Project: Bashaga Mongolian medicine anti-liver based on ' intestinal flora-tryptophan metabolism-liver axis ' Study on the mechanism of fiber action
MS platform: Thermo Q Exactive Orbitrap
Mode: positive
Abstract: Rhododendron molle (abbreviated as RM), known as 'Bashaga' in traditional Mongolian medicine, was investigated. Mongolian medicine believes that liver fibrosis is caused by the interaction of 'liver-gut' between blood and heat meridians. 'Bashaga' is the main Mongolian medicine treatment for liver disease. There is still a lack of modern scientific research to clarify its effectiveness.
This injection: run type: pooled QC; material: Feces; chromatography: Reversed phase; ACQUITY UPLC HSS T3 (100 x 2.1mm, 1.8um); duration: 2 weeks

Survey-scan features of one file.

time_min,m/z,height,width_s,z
3.60,215.144,2.8e5,19,-
3.60,157.102,2.6e5,45,-
3.64,422.229,2.3e6,6,-
3.64,321.181,1.8e6,6,-
3.64,421.150,1.7e6,9,-
3.64,347.243,1.5e6,11,-
3.64,443.132,1.2e6,6,-
3.64,337.238,1.1e6,34,-
3.64,476.300,1.1e6,6,-
3.64,319.227,1.1e6,28,-
3.64,265.180,1.0e6,21,-
3.64,351.217,9.8e5,38,-
3.64,329.233,9.5e5,17,-
3.64,413.252,9.2e5,21,-
3.64,905.395,9.2e5,6,-
3.64,447.311,9.2e5,32,-
3.64,247.170,8.6e5,21,-
3.64,331.227,7.1e5,36,-
3.64,427.284,6.7e5,64,-
3.64,653.307,6.3e5,11,-
3.64,355.248,6.3e5,28,-
3.64,347.222,6.3e5,64,-
3.64,283.191,6.3e5,28,-
3.64,247.133,6.1e5,28,-
3.64,315.232,5.8e5,32,-
3.64,323.186,5.6e5,26,-
3.64,436.270,5.5e5,11,-
3.64,883.413,5.5e5,19,-
3.64,301.216,5.2e5,32,-
3.64,225.076,5.0e5,21,-
3.64,219.175,4.9e5,49,-
3.64,421.259,4.9e5,30,-
3.64,147.081,4.7e5,40,-
3.64,472.243,4.7e5,15,-
3.64,430.226,4.6e5,15,-
3.64,341.196,4.6e5,32,-
3.64,395.242,4.6e5,54,-
3.64,375.265,4.6e5,6,-
3.64,457.295,4.5e5,48,-
3.64,443.280,4.5e5,47,-
3.64,407.206,4.4e5,38,-
3.64,501.321,4.4e5,13,-
3.64,469.294,4.1e5,37,-
3.64,271.206,4.1e5,47,-
3.64,339.180,4.0e5,32,-
3.64,345.134,4.0e5,15,-
3.64,189.128,3.8e5,49,-
3.64,419.243,3.6e5,28,-
3.64,296.230,3.6e5,19,-
3.64,313.217,3.3e5,71,-
3.64,303.196,3.0e5,37,-
3.64,367.248,2.9e5,56,-
3.64,375.217,2.8e5,41,-
3.64,491.301,2.8e5,39,-
3.64,309.170,2.7e5,24,-
3.64,161.060,2.7e5,13,-
3.64,287.164,2.5e5,15,-
3.64,305.211,2.4e5,41,-
3.64,377.233,2.3e5,41,-
3.64,129.070,2.1e5,39,-
3.67,167.071,1.8e6,24,-
3.67,494.311,1.8e6,11,1
3.67,251.201,1.3e6,11,-
3.67,219.138,1.1e6,32,-
3.67,269.211,9.9e5,11,-
3.67,323.258,7.5e5,30,-
3.67,211.097,6.7e5,17,-
3.67,326.197,6.1e5,28,-
3.67,459.311,5.1e5,50,-
3.67,424.197,4.5e5,13,-
3.67,263.128,4.1e5,28,-
3.67,409.221,3.6e5,45,-
3.67,429.153,3.5e5,11,-
3.67,123.117,3.2e5,45,-
3.67,473.290,2.9e5,41,-
3.67,401.232,2.9e5,19,-
3.67,268.155,2.8e5,11,-
3.67,297.222,2.7e5,17,-
3.67,217.159,2.4e5,28,-
3.71,367.210,2.3e6,19,1
3.71,327.217,1.2e6,32,-
3.71,517.329,9.9e5,19,-
3.71,419.291,9.3e5,15,-
3.71,359.270,8.3e5,13,-
3.71,467.276,6.2e5,15,-
3.71,287.201,3.8e5,62,-
3.71,433.221,3.4e5,26,-
3.71,519.332,3.1e5,15,-
3.71,379.212,3.1e5,17,-
3.71,439.285,2.5e5,50,-
3.71,357.206,2.4e5,26,-
3.74,137.060,1.9e6,19,-
3.74,432.242,1.7e6,17,1
3.74,345.170,1.5e6,9,-
3.74,163.076,1.4e6,17,-
3.74,480.318,1.4e6,9,1
3.74,239.128,1.3e6,13,-
3.74,335.222,9.9e5,34,-
3.74,403.353,9.8e5,11,-
3.74,321.243,9.4e5,48,-
3.74,411.236,7.7e5,26,-
3.74,423.276,7.0e5,21,-
3.74,602.223,7.0e5,11,-
3.74,397.257,6.2e5,43,-
3.74,273.185,5.9e5,43,-
3.74,263.164,5.8e5,45,-
3.74,305.248,5.7e5,39,-
3.74,363.180,5.6e5,13,-
3.74,221.118,5.3e5,13,-
3.74,203.107,5.1e5,15,-
3.74,267.196,5.0e5,32,-
3.74,321.170,4.9e5,24,-
3.74,567.187,4.5e5,9,-
3.74,387.108,4.2e5,9,-
3.74,325.274,4.2e5,24,-
3.74,391.210,4.1e5,43,-
3.74,414.307,4.1e5,43,-
3.74,345.228,3.6e5,34,-
3.74,627.339,3.5e5,24,-
3.74,363.311,3.5e5,15,-
3.74,563.356,3.3e5,39,-
3.74,343.118,3.2e5,13,-
3.74,155.107,3.1e5,38,-
3.74,565.372,2.3e5,9,-
3.74,337.201,2.1e5,33,-
3.78,176.071,2.3e6,9,-
3.78,405.264,1.8e6,19,1
3.78,387.253,1.7e6,22,1
3.78,635.308,9.0e5,13,1
3.78,351.232,8.6e5,19,-
3.78,339.253,8.0e5,26,-
3.78,369.243,7.5e5,26,-
3.78,346.165,6.5e5,11,-
3.78,345.300,4.3e5,19,-
3.78,456.260,2.8e5,9,-
3.78,114.074,2.6e5,24,-
3.78,319.191,2.2e5,15,-
3.82,193.086,9.4e5,30,-
3.82,252.123,7.9e5,15,-
3.82,111.522,5.8e5,22,-
3.82,385.238,5.2e5,37,-
3.82,405.191,4.4e5,19,-
3.82,475.343,3.9e5,22,-
3.82,477.322,3.5e5,34,-
3.82,505.316,2.9e5,41,-
3.82,433.259,2.6e5,9,-
3.82,293.175,2.5e5,32,-
3.85,375.322,2.3e6,15,1
3.85,609.328,1.3e6,11,-
3.85,412.306,1.1e6,9,-
3.85,427.321,6.7e5,11,-
3.85,453.298,6.0e5,39,-
3.85,303.232,5.7e5,37,-
3.85,487.305,4.4e5,54,-
3.85,382.380,4.3e5,9,-
3.85,461.326,4.3e5,45,-
3.85,491.337,3.4e5,35,-
3.85,485.326,3.2e5,52,-
3.85,433.332,3.1e5,52,-
3.85,253.195,2.5e5,17,-
3.85,503.337,2.4e5,46,-
3.85,419.279,2.4e5,28,-
3.85,448.315,2.3e5,17,-
3.85,477.284,2.1e5,28,-
3.85,467.316,2.0e5,28,-
3.89,440.194,1.5e6,9,-
3.89,239.164,1.3e6,11,-
3.89,333.206,1.3e6,45,1
3.89,455.316,1.3e6,19,1
3.89,429.300,1.2e6,32,1
3.89,190.050,1.2e6,11,-
3.89,281.138,1.1e6,11,-
3.89,613.360,1.0e6,13,1
3.89,333.243,9.7e5,11,-
3.89,406.380,8.6e5,13,-
3.89,349.201,8.6e5,32,-
3.89,384.238,8.3e5,13,-
3.89,879.379,7.7e5,11,-
3.89,359.258,7.2e5,13,-
3.89,139.112,6.9e5,34,-
3.89,181.086,6.9e5,53,-
3.89,425.251,6.5e5,13,-
3.89,341.269,6.0e5,37,-
3.89,414.231,5.7e5,13,-
3.89,341.248,5.6e5,13,-
3.89,409.310,5.6e5,15,-
3.89,449.327,5.1e5,34,-
3.89,901.364,4.4e5,19,-
3.89,423.289,4.2e5,24,-
3.89,277.180,3.8e5,54,-
3.89,461.289,3.6e5,60,-
3.89,498.325,3.6e5,9,-
3.89,503.299,3.2e5,39,-
3.89,271.649,3.2e5,11,-
3.89,505.353,3.0e5,17,-
3.89,549.376,2.9e5,24,-
3.89,428.287,2.5e5,11,-
3.92,249.113,8.7e5,13,-
3.92,128.143,8.1e5,7,-
3.92,373.306,5.9e5,15,-
